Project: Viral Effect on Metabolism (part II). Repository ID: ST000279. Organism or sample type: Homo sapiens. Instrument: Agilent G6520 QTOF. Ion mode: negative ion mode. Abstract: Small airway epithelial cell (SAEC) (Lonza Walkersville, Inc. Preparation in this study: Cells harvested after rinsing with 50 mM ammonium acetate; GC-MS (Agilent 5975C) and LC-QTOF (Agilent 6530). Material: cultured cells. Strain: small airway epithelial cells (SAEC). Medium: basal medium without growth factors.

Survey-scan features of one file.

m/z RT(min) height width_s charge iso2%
635.295 2.48 5.4e3 7 1 -
750.543 2.55 2.0e4 9 1 -
752.558 2.55 1.9e4 11 1 27
748.527 2.55 1.5e4 9 1 -
766.538 2.55 1.1e4 8 1 -
768.553 2.55 1.0e4 9 1 30
742.538 2.57 4.5e4 11 1 -
724.527 2.57 3.2e4 10 1 -
740.522 2.57 1.4e4 10 1 -
253.075 2.57 1.1e4 87 - -
728.556 2.57 1.0e4 14 1 -
385.073 2.57 8.5e3 58 - -
726.542 2.58 2.7e4 12 1 -
722.512 2.58 1.7e4 10 1 -
207.070 2.62 1.7e5 347 1 5
716.521 2.62 2.8e4 11 1 13
700.527 2.63 7.4e4 11 1 13
714.506 2.63 3.9e4 10 1 -
698.511 2.63 2.9e4 10 1 -
696.496 2.63 8.2e3 10 1 -
672.496 2.65 3.5e4 9 1 18
688.490 2.65 1.5e4 9 1 14
686.476 2.65 1.0e4 10 1 -
364.094 2.65 6.1e3 71 - -
1042.643 2.67 9.2e3 14 1 24
423.110 2.68 8.5e3 57 - -
794.949 2.75 5.8e3 13 1 -
130.993 2.78 6.3e3 56 - -
744.952 2.78 5.5e3 14 1 -
530.290 2.85 6.7e3 9 1 -
506.288 2.87 1.7e4 10 1 7
285.101 2.88 3.7e4 374 - -
823.547 2.92 5.9e3 9 1 -
799.547 2.95 4.3e4 9 1 -
797.532 2.95 3.7e4 9 1 -
795.516 2.95 1.7e4 9 1 -
773.533 2.98 1.6e5 9 1 19
771.517 2.98 7.8e4 9 1 -
769.501 2.98 1.8e4 10 1 -
464.313 2.98 1.2e4 12 - -
745.501 3.02 7.4e4 10 1 -
743.487 3.02 2.1e4 9 1 -
749.525 3.02 7.7e3 19 - -
719.485 3.05 1.9e4 12 1 -
717.471 3.05 1.1e4 11 1 -
480.307 3.07 1.1e4 13 1 -
462.297 3.07 1.0e4 13 1 -
421.226 3.08 1.1e5 9 1 9
469.283 3.08 5.7e3 10 1 -
321.210 3.10 2.4e4 20 1 -
436.283 3.10 2.3e4 13 1 10
478.292 3.10 1.8e4 12 1 -
381.231 3.10 1.4e4 9 1 -
425.257 3.10 1.0e4 9 1 -
763.342 3.10 7.3e3 9 1 18
330.981 3.10 6.6e3 39 - -
747.516 3.13 5.7e4 18 1 -
337.207 3.13 1.9e4 7 1 -
248.974 3.15 2.0e4 50 - -
307.190 3.17 5.7e3 6 - -
450.263 3.17 5.6e3 16 1 -
441.252 3.17 5.5e3 10 1 -
397.226 3.18 9.6e3 10 1 -
247.053 3.18 8.0e3 42 - -
271.085 3.18 7.9e3 51 - -
280.984 3.20 8.9e3 37 - -
249.054 3.20 5.7e3 11 - -
465.303 3.22 4.7e4 9 1 10
353.200 3.22 1.7e4 11 1 10
293.179 3.23 1.2e5 51 1 7
428.234 3.23 6.7e3 22 1 21
309.174 3.25 2.2e4 10 - -
299.133 3.27 9.1e3 10 1 -
230.987 3.30 9.5e3 44 - -
401.195 3.30 6.7e3 10 1 -
356.174 3.32 5.3e3 45 - -
135.050 3.33 2.0e4 31 - -
400.202 3.33 1.7e4 21 - -
339.199 3.33 1.6e4 12 1 -
131.091 3.33 1.5e4 45 1 -
472.200 3.33 1.2e4 54 - -
265.149 3.35 3.1e5 95 - -
479.284 3.35 5.5e3 11 - -
130.088 3.38 2.0e5 44 - -
180.991 3.40 6.2e3 52 - -
393.374 3.40 5.7e3 10 1 -
134.048 3.42 2.6e5 33 - -
367.357 3.42 1.1e4 12 1 -
303.200 3.42 5.3e3 10 1 -
325.184 3.43 7.0e4 11 1 8
198.075 3.43 1.7e4 78 - -
310.146 3.45 1.9e4 41 - -
366.109 3.47 8.9e3 35 - -
529.158 3.47 8.0e3 39 1 -
367.105 3.48 3.5e4 32 1 -
311.168 3.50 7.6e4 12 1 6
113.025 3.50 1.2e4 85 - -
365.342 3.50 1.1e4 10 1 -
269.148 3.53 1.0e4 42 - -
336.250 3.53 5.9e3 46 - -
